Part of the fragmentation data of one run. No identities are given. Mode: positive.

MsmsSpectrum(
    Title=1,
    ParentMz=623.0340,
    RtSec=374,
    mz=[339.288,393.973,455.984,475.994,477.991,540.006,541.009,558.014,621.297,623.029],
    h=[17,24,22,23,45,100,16,38,17,83]
)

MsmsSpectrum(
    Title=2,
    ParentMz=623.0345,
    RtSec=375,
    mz=[331.956,393.969,413.977,455.986,475.997,477.990,540.007,541.002,558.019,623.032],
    h=[12,21,17,21,20,46,97,15,33,100]
)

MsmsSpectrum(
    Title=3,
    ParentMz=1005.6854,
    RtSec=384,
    mz=[104.107,184.073,482.359,487.282,506.359,524.369,525.372,526.377,546.346,547.356],
    h=[13,32,2,2,6,100,29,5,6,2]
)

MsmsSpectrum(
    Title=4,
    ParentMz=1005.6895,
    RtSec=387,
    mz=[104.106,184.073,487.283,488.286,506.353,524.371,525.367,526.379,546.355,547.359],
    h=[18,34,11,5,6,100,33,6,26,9]
)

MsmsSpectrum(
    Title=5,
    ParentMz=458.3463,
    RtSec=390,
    mz=[121.065,133.086,147.077,165.089,184.077,209.117,247.203,248.207,291.231,315.181],
    h=[100,25,25,39,14,21,75,12,49,25]
)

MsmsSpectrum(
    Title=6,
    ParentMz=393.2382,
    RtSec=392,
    mz=[95.086,98.982,116.990,117.070,146.102,155.010,159.115,184.068,227.029,393.236],
    h=[9,64,8,6,5,100,6,8,13,9]
)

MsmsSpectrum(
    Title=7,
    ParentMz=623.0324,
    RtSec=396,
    mz=[283.017,341.301,393.970,413.974,455.988,475.991,477.987,540.008,558.014,623.031],
    h=[24,16,19,19,20,25,39,100,26,81]
)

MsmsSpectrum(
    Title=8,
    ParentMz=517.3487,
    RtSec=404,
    mz=[104.104,126.021,184.071,185.122,227.141,313.272,459.243,460.247,464.276,517.349],
    h=[3,6,5,3,4,4,11,4,3,100]
)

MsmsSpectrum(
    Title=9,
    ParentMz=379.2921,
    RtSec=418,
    mz=[124.995,147.122,171.122,184.071,185.072,255.227,284.288,290.242,377.213,377.265],
    h=[5,3,3,100,8,6,4,8,4,14]
)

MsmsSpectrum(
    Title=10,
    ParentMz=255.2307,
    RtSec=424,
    mz=[95.087,97.064,102.094,107.082,109.101,121.101,135.117,139.110,149.132,172.164],
    h=[49,42,100,60,99,62,50,77,60,56]
)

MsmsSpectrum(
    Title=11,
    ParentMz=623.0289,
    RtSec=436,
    mz=[351.963,393.963,413.974,455.988,475.988,477.983,540.006,541.010,558.016,623.031],
    h=[16,21,18,18,28,38,87,16,35,100]
)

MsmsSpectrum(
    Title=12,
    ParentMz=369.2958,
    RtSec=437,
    mz=[95.086,105.071,109.100,119.087,133.102,161.129,184.074,185.077,367.344,369.295],
    h=[7,5,6,5,7,5,32,5,7,100]
)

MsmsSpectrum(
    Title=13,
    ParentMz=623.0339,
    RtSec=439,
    mz=[393.967,413.977,415.972,455.988,476.000,477.989,540.005,541.002,558.022,623.031],
    h=[27,16,18,22,20,33,100,14,27,98]
)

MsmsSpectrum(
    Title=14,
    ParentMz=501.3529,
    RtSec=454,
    mz=[104.109,140.064,184.071,185.073,277.258,364.331,418.968,419.001,499.335,501.355],
    h=[2,3,2,1,2,2,2,2,3,100]
)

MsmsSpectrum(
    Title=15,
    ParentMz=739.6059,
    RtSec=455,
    mz=[146.981,184.072,185.075,379.279,380.281,381.186,381.295,382.300,383.299,557.495],
    h=[7,36,3,10,4,3,100,25,3,2]
)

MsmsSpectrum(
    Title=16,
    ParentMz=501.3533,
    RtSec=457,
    mz=[159.119,167.043,184.072,313.269,461.175,464.287,483.274,499.306,499.360,501.354],
    h=[2,2,4,2,6,2,2,2,5,100]
)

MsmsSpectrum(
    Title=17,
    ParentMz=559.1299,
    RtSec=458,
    mz=[223.063,224.067,225.047,226.042,227.040,300.061,301.061,357.071,358.066,559.130],
    h=[5,4,7,4,6,4,6,5,4,100]
)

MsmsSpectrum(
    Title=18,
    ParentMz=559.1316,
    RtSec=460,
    mz=[223.057,225.060,301.059,357.075,378.796,415.274,556.510,557.356,557.398,559.128],
    h=[8,6,9,8,6,7,11,6,15,100]
)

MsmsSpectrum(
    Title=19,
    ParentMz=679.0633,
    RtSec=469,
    mz=[169.042,184.073,200.952,341.243,536.964,537.971,538.975,575.426,677.443,679.064],
    h=[4,58,9,4,12,5,4,4,7,100]
)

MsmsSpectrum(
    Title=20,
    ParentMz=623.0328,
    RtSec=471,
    mz=[393.970,413.975,415.974,455.985,475.986,477.991,540.007,558.017,620.107,623.031],
    h=[26,16,15,22,20,37,100,34,14,79]
)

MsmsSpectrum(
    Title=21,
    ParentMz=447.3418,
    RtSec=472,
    mz=[117.059,123.110,134.098,165.094,225.026,235.123,333.279,445.271,445.313,445.345],
    h=[52,45,65,51,55,48,44,100,45,63]
)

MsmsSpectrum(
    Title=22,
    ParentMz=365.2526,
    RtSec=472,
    mz=[121.032,131.083,147.115,149.022,157.089,159.117,167.031,184.072,185.139,264.269],
    h=[9,19,11,100,7,16,14,68,8,17]
)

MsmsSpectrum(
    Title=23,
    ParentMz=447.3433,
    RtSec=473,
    mz=[109.106,135.115,176.991,184.050,225.049,430.336,445.252,445.294,445.364,447.341],
    h=[5,6,10,6,8,6,5,6,11,100]
)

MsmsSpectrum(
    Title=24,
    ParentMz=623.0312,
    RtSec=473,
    mz=[331.951,393.973,415.973,455.985,475.991,477.989,540.001,541.003,558.011,623.033],
    h=[20,34,25,23,21,51,91,18,32,100]
)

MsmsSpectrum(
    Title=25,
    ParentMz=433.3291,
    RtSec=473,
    mz=[103.054,120.080,121.084,158.961,166.062,166.085,167.080,431.307,431.349,433.328],
    h=[4,100,10,8,7,41,5,7,11,28]
)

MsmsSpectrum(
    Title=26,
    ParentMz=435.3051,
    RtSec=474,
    mz=[95.073,120.079,121.084,131.054,166.083,167.085,184.888,433.319,433.358,435.309],
    h=[6,100,21,7,21,7,7,28,13,85]
)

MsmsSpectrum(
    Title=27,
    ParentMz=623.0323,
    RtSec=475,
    mz=[331.951,393.965,413.978,455.989,475.994,477.991,540.006,541.010,558.016,623.034],
    h=[19,18,15,23,24,49,100,15,31,92]
)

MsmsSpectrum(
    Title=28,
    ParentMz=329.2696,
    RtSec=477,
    mz=[95.086,125.003,184.042,184.073,185.075,229.230,264.266,265.275,327.063,327.232],
    h=[5,8,19,100,8,6,57,16,11,6]
)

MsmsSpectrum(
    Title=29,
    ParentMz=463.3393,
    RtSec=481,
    mz=[123.118,125.093,312.296,329.238,423.310,432.265,461.178,461.276,461.362,463.340],
    h=[5,5,5,10,6,6,5,9,37,100]
)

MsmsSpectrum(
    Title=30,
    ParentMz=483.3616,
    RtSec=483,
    mz=[135.118,184.071,283.264,399.296,480.542,481.324,481.374,481.427,481.549,483.361],
    h=[3,8,3,3,5,4,5,3,6,100]
)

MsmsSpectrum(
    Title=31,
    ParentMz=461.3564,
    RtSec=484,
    mz=[95.080,177.001,195.004,254.294,341.296,395.283,458.471,459.287,459.343,461.354],
    h=[9,5,7,6,11,5,8,11,28,100]
)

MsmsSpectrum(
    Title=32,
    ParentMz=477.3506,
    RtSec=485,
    mz=[293.183,403.292,444.209,457.322,474.366,474.429,475.284,475.334,475.377,477.356],
    h=[5,6,5,5,7,6,7,18,19,100]
)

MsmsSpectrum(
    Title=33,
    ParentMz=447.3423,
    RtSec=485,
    mz=[165.090,176.993,219.086,247.177,278.185,405.111,444.447,445.266,445.328,447.341],
    h=[20,6,5,6,5,5,5,10,21,100]
)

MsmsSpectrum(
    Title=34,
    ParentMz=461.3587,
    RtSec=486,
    mz=[105.076,120.967,143.087,221.004,239.181,459.276,459.318,459.350,459.380,461.354],
    h=[3,4,4,4,4,4,6,10,7,100]
)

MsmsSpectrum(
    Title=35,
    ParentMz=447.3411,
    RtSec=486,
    mz=[128.948,165.090,359.253,429.337,444.450,445.275,445.317,445.364,447.342],
    h=[5,17,5,6,10,8,18,24,100]
)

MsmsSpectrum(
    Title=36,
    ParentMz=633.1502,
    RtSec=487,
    mz=[223.061,225.053,287.004,299.057,301.057,329.244,356.069,357.070,631.453,633.149],
    h=[3,3,3,3,3,2,3,4,4,100]
)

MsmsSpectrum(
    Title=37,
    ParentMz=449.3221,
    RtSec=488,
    mz=[97.100,153.057,165.077,166.092,184.075,381.293,447.296,447.345,447.386,449.323],
    h=[7,6,8,7,7,6,8,8,14,100]
)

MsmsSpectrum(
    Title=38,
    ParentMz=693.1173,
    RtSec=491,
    mz=[125.001,184.072,185.076,186.077,216.917,226.953,305.095,413.265,514.464,693.117],
    h=[4,100,8,3,2,2,3,2,5,23]
)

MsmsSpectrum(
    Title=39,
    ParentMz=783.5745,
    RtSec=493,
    mz=[184.072,301.142,389.342,391.318,393.295,394.300,395.288,395.312,413.262,414.266],
    h=[73,9,4,15,100,27,5,6,86,17]
)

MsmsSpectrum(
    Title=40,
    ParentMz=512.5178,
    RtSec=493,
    mz=[104.111,149.128,184.080,443.261,445.369,509.391,510.388,510.481,510.509,512.518],
    h=[1,1,2,1,2,1,1,1,2,100]
)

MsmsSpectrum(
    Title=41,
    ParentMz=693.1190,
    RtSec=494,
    mz=[125.003,184.074,185.078,186.075,226.951,305.098,360.325,413.266,514.455,693.117],
    h=[2,100,7,3,2,2,2,1,3,41]
)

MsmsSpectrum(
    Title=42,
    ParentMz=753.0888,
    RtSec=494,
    mz=[184.073,301.143,302.144,413.264,414.267,415.266,570.523,572.538,696.529,753.089],
    h=[15,13,5,100,32,7,3,5,5,20]
)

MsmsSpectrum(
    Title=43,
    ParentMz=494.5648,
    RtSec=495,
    mz=[184.073,189.163,242.282,268.300,270.318,271.319,491.377,492.306,492.394,494.564],
    h=[11,1,2,2,9,2,3,2,3,100]
)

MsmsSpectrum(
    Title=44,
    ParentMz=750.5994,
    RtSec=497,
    mz=[184.073,185.076,189.013,226.953,301.136,360.307,413.264,414.267,415.269,570.528],
    h=[34,3,2,3,7,3,100,25,5,2]
)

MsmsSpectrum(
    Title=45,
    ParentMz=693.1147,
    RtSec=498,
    mz=[124.997,184.073,185.076,186.079,514.455,689.495,689.533,690.523,691.479,693.122],
    h=[2,100,11,2,2,3,3,1,2,10]
)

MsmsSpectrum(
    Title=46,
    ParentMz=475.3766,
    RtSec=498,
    mz=[99.075,135.008,137.011,181.161,200.955,419.285,473.310,473.366,473.483,475.376],
    h=[6,8,6,7,14,6,7,20,7,100]
)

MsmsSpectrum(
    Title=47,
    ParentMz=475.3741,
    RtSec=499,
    mz=[135.001,200.957,361.191,413.251,414.334,430.367,458.353,473.314,473.376,475.374],
    h=[11,13,6,5,10,6,6,8,23,100]
)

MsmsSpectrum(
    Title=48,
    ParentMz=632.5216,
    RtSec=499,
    mz=[184.074,226.951,571.366,614.436,614.516,615.510,629.455,630.449,630.497,632.519],
    h=[4,6,5,5,9,5,3,6,12,100]
)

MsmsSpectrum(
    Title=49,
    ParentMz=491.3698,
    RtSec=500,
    mz=[149.024,158.969,184.066,270.212,270.244,349.254,431.340,489.300,489.395,491.377],
    h=[12,14,12,14,29,10,14,21,72,100]
)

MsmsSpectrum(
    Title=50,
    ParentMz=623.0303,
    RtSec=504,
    mz=[393.970,413.977,415.967,455.987,475.999,477.987,540.002,541.000,558.008,623.031],
    h=[32,18,17,17,27,43,100,16,19,71]
)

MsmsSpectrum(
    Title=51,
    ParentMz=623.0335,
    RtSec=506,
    mz=[331.954,393.967,413.982,415.979,455.988,475.998,477.989,540.005,558.013,623.028],
    h=[16,23,12,12,35,16,30,100,18,81]
)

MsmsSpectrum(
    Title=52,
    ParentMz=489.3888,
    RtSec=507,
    mz=[152.043,158.961,216.924,226.956,228.232,270.230,404.285,487.354,487.397,489.390],
    h=[5,5,10,5,5,5,5,16,14,100]
)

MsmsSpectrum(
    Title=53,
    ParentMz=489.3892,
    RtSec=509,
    mz=[95.088,184.889,191.165,216.926,229.143,275.189,320.890,389.298,487.408,489.389],
    h=[3,4,3,6,3,3,5,4,21,100]
)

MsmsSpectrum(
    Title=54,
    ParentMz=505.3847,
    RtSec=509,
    mz=[184.069,184.872,184.893,256.301,284.295,284.338,502.391,503.362,503.408,505.383],
    h=[9,18,16,28,9,14,12,25,57,100]
)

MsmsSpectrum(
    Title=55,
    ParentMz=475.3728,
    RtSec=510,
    mz=[134.998,158.959,196.995,198.136,200.950,321.230,337.132,456.422,473.395,475.369],
    h=[13,7,6,5,8,6,5,9,25,100]
)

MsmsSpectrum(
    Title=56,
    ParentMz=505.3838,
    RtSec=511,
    mz=[105.000,151.139,181.083,184.880,211.098,252.874,254.875,256.299,503.408,503.499],
    h=[24,15,17,30,17,15,19,17,100,19]
)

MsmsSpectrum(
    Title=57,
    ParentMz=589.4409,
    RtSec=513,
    mz=[216.921,235.137,455.346,489.389,529.378,586.513,586.578,587.463,587.614,589.442],
    h=[6,6,11,7,6,9,8,42,6,100]
)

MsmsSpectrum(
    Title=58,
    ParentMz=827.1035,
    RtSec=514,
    mz=[146.985,167.053,184.072,185.074,216.944,226.952,441.293,640.566,642.573,827.100],
    h=[4,3,67,3,3,6,4,3,4,100]
)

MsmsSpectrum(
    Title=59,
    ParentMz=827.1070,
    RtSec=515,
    mz=[184.073,185.074,225.041,226.948,405.331,441.296,536.965,642.572,823.620,827.105],
    h=[79,2,2,4,3,5,2,3,3,100]
)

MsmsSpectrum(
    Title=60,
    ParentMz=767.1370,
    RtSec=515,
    mz=[146.980,184.072,185.073,226.952,584.539,585.530,708.530,709.532,710.539,767.134],
    h=[3,100,3,5,4,2,3,3,3,45]
)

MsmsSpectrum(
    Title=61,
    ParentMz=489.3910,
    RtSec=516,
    mz=[122.984,158.965,311.276,365.254,452.337,459.360,487.332,487.403,489.390],
    h=[5,12,5,5,4,4,18,24,100]
)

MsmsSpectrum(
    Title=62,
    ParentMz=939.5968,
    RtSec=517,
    mz=[146.980,200.954,226.948,430.914,459.370,505.415,661.358,661.405,937.594,939.603],
    h=[1,1,2,1,1,2,1,1,2,100]
)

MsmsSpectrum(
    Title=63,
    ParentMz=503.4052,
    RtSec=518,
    mz=[181.093,184.891,253.877,463.352,484.494,500.520,501.382,501.424,501.514,503.407],
    h=[5,24,5,6,5,6,10,16,9,100]
)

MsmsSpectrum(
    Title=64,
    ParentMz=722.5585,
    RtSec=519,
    mz=[158.964,184.073,185.078,200.953,521.345,719.503,720.483,720.522,720.574,722.553],
    h=[7,100,10,12,7,8,6,7,5,56]
)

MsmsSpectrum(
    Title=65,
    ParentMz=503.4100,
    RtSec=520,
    mz=[139.104,184.887,252.869,320.860,447.343,464.349,500.385,501.292,501.425,503.406],
    h=[3,9,3,5,3,3,5,6,25,100]
)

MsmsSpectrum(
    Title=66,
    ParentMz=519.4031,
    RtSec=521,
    mz=[134.993,184.068,244.976,298.345,473.396,516.410,517.287,517.343,517.420,519.401],
    h=[5,5,7,8,7,10,6,18,74,100]
)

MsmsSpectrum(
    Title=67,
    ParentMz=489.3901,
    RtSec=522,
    mz=[148.069,158.957,184.892,216.916,470.459,487.327,487.373,487.404,487.498,489.388],
    h=[4,8,5,9,4,14,20,19,5,100]
)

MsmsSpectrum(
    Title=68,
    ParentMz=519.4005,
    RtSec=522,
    mz=[252.271,270.316,277.156,459.238,465.226,516.442,517.323,517.423,517.557,519.401],
    h=[10,21,8,11,8,13,13,82,9,100]
)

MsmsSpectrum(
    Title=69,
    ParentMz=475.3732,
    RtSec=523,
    mz=[135.002,200.954,250.244,264.272,405.338,472.363,473.340,473.401,473.517,475.371],
    h=[7,19,6,6,8,6,8,30,6,100]
)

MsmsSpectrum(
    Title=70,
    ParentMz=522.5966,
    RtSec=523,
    mz=[184.071,184.887,268.299,270.317,298.339,457.350,485.358,519.403,520.415,522.592],
    h=[5,3,5,6,5,3,2,8,9,100]
)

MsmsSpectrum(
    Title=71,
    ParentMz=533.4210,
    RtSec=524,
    mz=[135.004,190.925,200.950,226.954,333.250,465.251,530.443,531.330,531.412,533.417],
    h=[9,10,20,12,7,8,7,8,62,100]
)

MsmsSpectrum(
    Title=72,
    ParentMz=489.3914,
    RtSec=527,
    mz=[158.964,184.889,216.923,226.952,446.348,486.470,487.278,487.363,487.387,489.391],
    h=[8,7,15,17,7,7,7,17,20,100]
)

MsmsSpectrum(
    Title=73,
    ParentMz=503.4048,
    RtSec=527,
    mz=[184.845,184.889,252.879,354.941,461.270,471.344,500.518,501.417,501.502,503.403],
    h=[5,21,12,5,5,5,4,29,8,100]
)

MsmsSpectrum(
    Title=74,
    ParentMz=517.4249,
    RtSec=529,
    mz=[175.038,178.090,200.958,226.950,305.244,514.544,515.307,515.391,515.436,517.423],
    h=[5,5,6,5,5,7,6,27,18,100]
)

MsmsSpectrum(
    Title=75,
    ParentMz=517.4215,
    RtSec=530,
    mz=[183.122,184.878,315.193,391.315,449.364,514.473,515.369,515.409,515.439,517.421],
    h=[5,6,5,5,5,6,8,28,41,100]
)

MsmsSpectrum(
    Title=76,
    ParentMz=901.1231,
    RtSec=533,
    mz=[167.057,226.948,239.098,299.056,355.066,356.077,534.972,536.988,640.044,901.125],
    h=[5,4,2,2,2,2,2,2,2,100]
)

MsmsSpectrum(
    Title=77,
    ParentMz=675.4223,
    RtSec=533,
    mz=[184.074,200.953,308.254,349.192,411.320,471.337,672.549,673.427,673.504,675.420],
    h=[6,14,5,4,4,3,4,3,10,100]
)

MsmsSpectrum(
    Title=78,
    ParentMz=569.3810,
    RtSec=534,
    mz=[158.963,226.950,401.187,402.199,499.355,566.558,567.384,567.443,567.567,569.383],
    h=[3,6,4,1,1,2,1,2,2,100]
)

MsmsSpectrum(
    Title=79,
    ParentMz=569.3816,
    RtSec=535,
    mz=[158.963,226.948,312.313,329.177,401.192,499.386,566.540,567.406,567.577,569.381],
    h=[4,3,1,2,6,2,3,2,3,100]
)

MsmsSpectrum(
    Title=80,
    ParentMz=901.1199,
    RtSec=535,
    mz=[216.920,218.916,225.067,226.952,239.090,356.056,489.422,532.462,534.970,901.123],
    h=[5,3,3,9,3,3,3,6,3,100]
)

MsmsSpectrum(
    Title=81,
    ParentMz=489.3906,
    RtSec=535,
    mz=[158.965,200.950,226.958,252.267,264.266,265.258,282.276,417.362,487.401,489.393],
    h=[6,8,6,16,100,6,10,6,33,63]
)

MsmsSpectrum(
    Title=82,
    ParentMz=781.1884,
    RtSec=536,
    mz=[225.043,299.066,300.060,355.067,356.064,357.056,359.028,360.027,361.031,781.190],
    h=[2,3,2,2,2,2,2,2,3,100]
)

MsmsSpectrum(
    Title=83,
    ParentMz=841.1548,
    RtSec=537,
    mz=[158.963,184.076,223.062,225.049,226.952,299.062,355.081,356.068,362.933,841.153],
    h=[2,4,2,2,13,2,2,2,3,100]
)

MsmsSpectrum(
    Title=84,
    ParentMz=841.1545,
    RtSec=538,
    mz=[158.960,167.054,200.957,226.949,299.049,571.436,663.493,839.500,839.554,841.155],
    h=[2,4,2,12,2,2,2,2,2,100]
)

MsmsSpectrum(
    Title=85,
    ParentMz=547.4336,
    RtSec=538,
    mz=[195.058,226.876,298.335,445.352,544.264,544.384,544.447,545.347,545.451,547.432],
    h=[4,5,7,5,6,6,9,14,75,100]
)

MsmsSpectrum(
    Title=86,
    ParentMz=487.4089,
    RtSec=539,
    mz=[158.963,200.955,216.918,218.917,417.366,484.384,485.287,485.365,485.472,487.407],
    h=[3,5,8,3,3,4,3,5,4,100]
)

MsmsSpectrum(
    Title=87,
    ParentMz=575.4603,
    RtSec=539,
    mz=[239.101,265.182,461.364,473.392,475.381,572.477,572.551,573.365,573.461,573.583],
    h=[7,7,11,11,10,11,10,15,100,8]
)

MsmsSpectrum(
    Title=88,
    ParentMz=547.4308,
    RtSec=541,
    mz=[274.245,298.337,411.321,420.337,433.277,544.269,544.467,545.386,545.448,547.428],
    h=[7,30,6,6,5,9,6,24,100,84]
)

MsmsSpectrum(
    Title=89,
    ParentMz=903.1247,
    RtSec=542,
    mz=[200.954,226.950,268.920,362.915,363.924,900.668,900.755,900.946,901.126,903.131],
    h=[13,38,6,10,7,6,7,10,100,98]
)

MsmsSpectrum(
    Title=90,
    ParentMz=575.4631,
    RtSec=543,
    mz=[181.076,200.944,249.178,375.273,475.365,503.415,572.577,573.453,573.580,575.461],
    h=[8,8,8,8,7,7,11,100,11,92]
)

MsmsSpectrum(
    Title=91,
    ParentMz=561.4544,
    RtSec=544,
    mz=[158.968,184.888,226.955,264.275,462.364,531.405,558.475,558.521,559.456,561.448],
    h=[9,9,8,7,8,6,12,11,69,100]
)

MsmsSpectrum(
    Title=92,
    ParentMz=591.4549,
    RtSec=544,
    mz=[153.056,200.941,209.117,216.925,253.105,320.871,588.457,589.334,589.470,591.450],
    h=[15,14,13,11,11,12,30,18,100,47]
)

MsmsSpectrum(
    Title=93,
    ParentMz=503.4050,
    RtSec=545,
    mz=[184.889,185.891,195.047,252.871,264.273,282.273,433.388,500.387,501.422,503.408],
    h=[19,6,5,6,5,5,7,10,47,100]
)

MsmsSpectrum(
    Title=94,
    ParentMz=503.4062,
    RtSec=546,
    mz=[184.874,184.889,252.874,264.265,403.361,500.386,501.319,501.422,501.534,503.408],
    h=[20,18,20,10,6,8,6,34,7,100]
)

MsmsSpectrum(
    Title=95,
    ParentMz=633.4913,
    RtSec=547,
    mz=[158.964,226.951,529.422,598.555,599.575,630.523,630.596,631.491,631.536,631.593],
    h=[28,100,15,24,15,17,19,94,38,20]
)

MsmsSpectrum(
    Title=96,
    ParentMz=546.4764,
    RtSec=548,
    mz=[216.922,226.952,298.352,445.357,543.437,543.468,544.270,544.435,544.552,546.475],
    h=[8,8,7,7,12,11,7,8,8,100]
)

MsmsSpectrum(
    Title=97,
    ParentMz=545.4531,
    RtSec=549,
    mz=[135.004,184.884,200.946,270.247,527.502,528.475,542.561,543.335,543.440,545.459],
    h=[7,5,6,6,4,5,8,4,32,100]
)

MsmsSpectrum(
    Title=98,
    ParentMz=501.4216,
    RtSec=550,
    mz=[158.964,184.879,226.953,235.056,235.093,236.097,431.372,499.420,499.493,501.426],
    h=[32,14,31,6,85,11,6,15,6,100]
)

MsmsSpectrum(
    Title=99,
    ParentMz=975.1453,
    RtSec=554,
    mz=[158.964,216.924,225.045,226.954,239.097,299.048,355.069,498.892,610.983,975.141],
    h=[1,2,1,2,3,2,2,1,2,100]
)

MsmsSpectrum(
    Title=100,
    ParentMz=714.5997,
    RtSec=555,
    mz=[251.128,497.283,696.576,697.607,711.510,711.586,712.503,712.584,712.673,714.598],
    h=[6,19,13,5,8,7,13,18,6,100]
)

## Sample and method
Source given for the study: animalia
MS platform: maXis
Preparation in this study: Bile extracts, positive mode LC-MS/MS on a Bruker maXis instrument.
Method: positive mode LC-MS/MS, maXis
Material: bile
Title: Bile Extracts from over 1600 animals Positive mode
